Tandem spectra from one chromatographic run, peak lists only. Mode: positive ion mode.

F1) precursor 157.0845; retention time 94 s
>50%:
133.9789; 142.9848
5-20%:
106.9718; 115.9699; 124.9776; 143.9849
<5%:
97.9545; 116.9753; 134.9806; 151.9908

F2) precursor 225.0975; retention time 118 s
>50%:
174.9842; 184.9718
20-50%:
156.9749; 166.9592; 202.9750; 207.0990; 207.9844

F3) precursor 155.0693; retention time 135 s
>50%:
133.9790; 142.9853
5-20%:
97.9566; 106.9686; 115.9704; 124.9762; 134.9412

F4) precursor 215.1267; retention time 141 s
>50%:
215.1254
5-20%:
84.9569; 125.9878; 134.9776; 139.0764; 142.9856; 143.9911; 162.0074; 172.9689; 200.9512

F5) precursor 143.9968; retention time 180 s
>50%:
130.0209
20-50%:
121.0167; 132.9623; 139.0258
5-20%:
112.0094; 114.9523; 131.0141; 133.9799
<5%:
84.9591; 140.0188

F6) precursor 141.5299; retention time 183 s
>50%:
130.0205
20-50%:
132.9624; 139.0251
5-20%:
114.9503; 121.0177; 131.0041; 140.0189

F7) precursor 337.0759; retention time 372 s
>50%:
337.0754
5-20%:
195.0368
<5%:
186.0302; 187.0266; 196.0309; 223.0576; 225.0450; 299.0620; 334.0639; 335.0675

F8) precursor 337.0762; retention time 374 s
>50%:
337.0746
5-20%:
276.9093; 294.9169; 312.9270; 321.1795
<5%:
277.9079
